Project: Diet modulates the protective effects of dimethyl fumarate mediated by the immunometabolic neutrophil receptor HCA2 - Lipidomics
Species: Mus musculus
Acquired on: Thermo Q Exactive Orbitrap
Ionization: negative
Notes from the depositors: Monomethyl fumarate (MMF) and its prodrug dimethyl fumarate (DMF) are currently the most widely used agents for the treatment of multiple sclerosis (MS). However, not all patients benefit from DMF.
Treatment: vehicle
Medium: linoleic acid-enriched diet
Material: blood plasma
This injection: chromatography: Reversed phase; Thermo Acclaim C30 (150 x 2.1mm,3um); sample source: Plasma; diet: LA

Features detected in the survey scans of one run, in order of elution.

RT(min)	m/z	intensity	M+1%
16.77	745.612	1.9e5	67
16.77	1485.595	1.5e5	82
16.77	1352.594	1.4e5	62
16.77	2286.261	1.4e5	110
16.77	1010.827	1.4e5	56
16.77	1936.301	1.3e5	-
16.77	2164.301	1.2e5	68
16.77	2233.290	1.1e5	-
16.77	1073.609	1.0e5	-
16.77	1005.621	9.2e4	-
16.77	1243.653	9.0e4	-
16.77	2072.272	9.0e4	147
16.77	2355.255	8.8e4	-
16.77	800.616	8.8e4	-
16.77	1960.346	8.7e4	-
16.77	1175.669	8.6e4	80
16.77	1420.582	8.6e4	-
16.77	1209.582	8.6e4	-
16.77	2028.326	8.3e4	133
16.77	728.562	8.1e4	-
16.77	754.656	7.8e4	-
16.77	971.706	7.7e4	-
16.77	1311.642	7.3e4	62
16.77	1079.628	7.3e4	-
16.77	1824.370	6.7e4	-
16.77	1597.523	6.6e4	-
16.77	1072.607	5.7e4	-
16.77	1243.845	5.1e4	-
16.77	1556.554	4.9e4	-
16.82	888.671	5.2e5	57
16.82	1281.632	2.7e5	67
16.82	708.652	1.7e5	44
16.82	1284.601	1.5e5	47
16.82	1607.558	1.4e5	76
16.82	1189.766	1.3e5	70
16.82	1461.548	1.3e5	49
16.82	828.576	1.0e5	-
16.82	956.659	8.9e4	68
16.82	2141.268	8.6e4	-
16.82	1621.568	7.5e4	-
16.82	2006.289	7.1e4	-
16.82	696.616	7.1e4	-
16.82	811.644	6.5e4	-
16.82	1962.347	5.8e4	-
16.82	1689.559	5.7e4	-
16.82	1488.567	5.4e4	-
16.85	682.636	6.6e5	47
16.85	728.642	2.8e5	48
16.85	1393.562	1.4e5	61
16.85	650.609	1.3e5	-
16.85	842.631	1.1e5	69
16.85	760.684	8.8e4	-
16.85	1141.598	8.6e4	-
16.85	1008.741	7.7e4	-
16.85	1675.542	7.6e4	102
16.87	1875.341	2.0e5	114
16.87	2011.317	1.1e5	133
16.87	2079.298	1.0e5	118
16.87	771.641	9.5e4	-
16.87	1006.625	6.6e4	-
16.87	1277.570	5.8e4	-
16.87	658.394	5.1e4	-
16.91	900.716	9.2e5	55
16.91	1104.867	4.7e5	75
16.91	870.704	4.5e5	54
16.91	784.623	4.1e5	35
16.91	1060.651	3.5e5	56
16.91	1671.383	3.4e5	88
16.91	888.716	2.8e5	36
16.91	1739.368	2.5e5	82
16.91	974.587	2.4e5	36
16.91	938.629	2.4e5	61
16.91	1807.349	2.2e5	114
16.91	972.589	2.0e5	47
16.91	914.648	1.6e5	-
16.91	1128.641	1.6e5	55
16.91	933.715	1.6e5	-
16.91	1736.367	1.5e5	-
16.91	1943.327	1.5e5	121
16.91	978.596	1.2e5	-
16.91	910.612	1.2e5	-
16.91	1196.629	1.0e5	67
16.91	878.671	9.1e4	-
16.91	2147.283	9.0e4	-
16.91	916.649	8.4e4	-
16.91	955.606	8.3e4	-
16.91	512.801	8.1e4	-
16.91	808.705	7.4e4	-
16.91	686.427	7.1e4	-
16.91	968.703	6.7e4	-
16.91	1264.615	5.9e4	-
16.91	778.576	5.4e4	-
16.91	1142.654	5.2e4	-
16.91	956.705	4.7e4	-
16.91	648.365	4.4e4	-
16.91	676.397	4.4e4	-
16.95	1006.678	1.5e5	52
16.95	970.670	1.5e5	59
16.95	842.711	1.0e5	-
16.95	1171.783	7.8e4	-
